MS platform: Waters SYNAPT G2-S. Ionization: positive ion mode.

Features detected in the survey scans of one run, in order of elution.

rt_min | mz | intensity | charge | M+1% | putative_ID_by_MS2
2.30 | 131.929 | 5.4e2 | - | - |
2.44 | 264.018 | 5.9e2 | - | - |
2.48 | 411.016 | 9.0e2 | 1 | 19 |
2.54 | 113.963 | 6.1e2 | - | - |
2.61 | 411.015 | 8.1e2 | - | - |
2.81 | 411.016 | 7.3e2 | - | - |
2.83 | 84.959 | 5.8e2 | - | - |
2.93 | 96.960 | 1.1e3 | - | - |
3.00 | 411.016 | 7.2e2 | - | - |
3.12 | 411.020 | 5.3e2 | - | - |
3.12 | 137.987 | 5.3e2 | - | - |
3.12 | 411.016 | 7.6e2 | - | - |
3.44 | 411.015 | 8.3e2 | - | - |
4.01 | 411.016 | 6.4e2 | - | - |
4.01 | 84.959 | 7.6e2 | - | - |
4.11 | 411.016 | 7.2e2 | - | - |
4.13 | 411.015 | 7.8e2 | - | - |
4.40 | 113.963 | 5.8e2 | - | - |
4.51 | 411.016 | 7.5e2 | - | - |
4.51 | 84.959 | 8.3e2 | - | - |
4.67 | 411.015 | 6.6e2 | - | - |
4.79 | 84.959 | 6.8e2 | - | - |
4.79 | 411.015 | 8.6e2 | 2 | 28 |
4.85 | 411.014 | 7.7e2 | - | - |
4.91 | 411.016 | 8.3e2 | 2 | 44 |
5.11 | 113.963 | 6.1e2 | - | - |
5.28 | 113.963 | 5.5e2 | - | - |
5.31 | 411.016 | 9.9e2 | - | - |
5.37 | 411.016 | 7.6e2 | - | - |
5.44 | 411.016 | 8.2e2 | 2 | 27 |
5.45 | 84.959 | 7.9e2 | - | - |
5.51 | 84.959 | 5.7e2 | - | - |
5.76 | 84.959 | 7.5e2 | - | - |
5.97 | 411.016 | 9.9e2 | - | - |
6.03 | 113.963 | 5.8e2 | - | - |
6.21 | 411.015 | 9.1e2 | 2 | 40 |
6.21 | 84.959 | 7.0e2 | - | - |
6.30 | 411.016 | 8.1e2 | 2 | 47 |
6.30 | 113.963 | 6.1e2 | - | - |
6.48 | 411.016 | 7.8e2 | 2 | 26 |
6.51 | 411.017 | 8.9e2 | 2 | 33 |
6.69 | 411.015 | 1.0e3 | 2 | 33 |
6.69 | 84.959 | 8.2e2 | - | - |
6.91 | 411.018 | 6.2e2 | - | - |
7.06 | 411.016 | 9.8e2 | - | - |
7.27 | 411.016 | 1.1e3 | 2 | 37 |
7.31 | 411.015 | 1.2e3 | 2 | 34 |
7.31 | 84.959 | 7.3e2 | - | - |
7.49 | 411.016 | 1.1e3 | - | - |
7.54 | 411.016 | 9.8e2 | - | - |
7.62 | 113.962 | 5.4e2 | - | - |
7.73 | 84.959 | 6.9e2 | - | - |
7.88 | 411.015 | 9.3e2 | - | - |
7.96 | 113.963 | 6.6e2 | - | - |
7.98 | 411.016 | 9.5e2 | - | - |
8.01 | 411.019 | 6.3e2 | - | - |
8.05 | 137.986 | 5.9e2 | - | - |
8.17 | 411.016 | 1.1e3 | 1 | 18 |
8.22 | 411.016 | 8.1e2 | - | - |
8.27 | 288.214 | 1.5e3 | 1 | 23 |
8.45 | 411.016 | 9.2e2 | - | - |
8.54 | 411.015 | 1.0e3 | 2 | 29 |
8.65 | 113.962 | 5.6e2 | - | - |
8.89 | 411.017 | 9.8e2 | - | - |
8.93 | 113.963 | 5.3e2 | - | - |
9.03 | 84.959 | 8.6e2 | - | - |
9.07 | 396.541 | 6.5e2 | - | - |
9.11 | 411.018 | 6.2e2 | 2 | 33 |
9.12 | 113.963 | 5.7e2 | - | - |
9.15 | 411.015 | 1.1e3 | 1 | 20 |
9.24 | 411.018 | 8.9e2 | - | - |
9.32 | 396.538 | 7.3e2 | - | - |
9.36 | 137.986 | 5.5e2 | - | - |
9.36 | 411.016 | 1.0e3 | 2 | 27 |
9.92 | 411.017 | 6.8e2 | 2 | 49 |
10.07 | 96.960 | 1.2e3 | 1 | 8 |
10.12 | 411.016 | 1.4e3 | - | - |
10.17 | 84.959 | 7.1e2 | - | - |
10.19 | 411.516 | 5.4e2 | - | - |
10.19 | 113.963 | 5.8e2 | - | - |
10.38 | 113.963 | 5.3e2 | - | - |
10.46 | 556.238 | 5.2e2 | - | - |
10.49 | 482.274 | 1.9e3 | - | - |
10.49 | 535.323 | 1.2e3 | 1 | 23 |
10.49 | 183.115 | 7.4e2 | - | - |
10.49 | 179.084 | 5.5e2 | - | - |
10.50 | 498.283 | 1.5e4 | 1 | 26 |
10.50 | 1031.579 | 1.0e4 | 1 | 56 | C52H91N2O14S2+
10.50 | 1053.561 | 1.4e3 | - | - |
10.50 | 1050.606 | 6.4e2 | - | - |
10.50 | 128.061 | 5.7e2 | - | - |
10.50 | 141.069 | 5.2e2 | - | - |
10.51 | 480.272 | 2.3e4 | - | - |
10.51 | 516.293 | 1.3e4 | 1 | 29 |
10.51 | 337.249 | 4.9e3 | - | - |
10.51 | 520.264 | 1.0e3 | - | - |
10.51 | 465.262 | 8.3e2 | - | - |
10.51 | 1086.550 | 6.5e2 | - | - |
10.51 | 1085.492 | 6.3e2 | - | - |
10.51 | 484.243 | 5.8e2 | 1 | 39 |
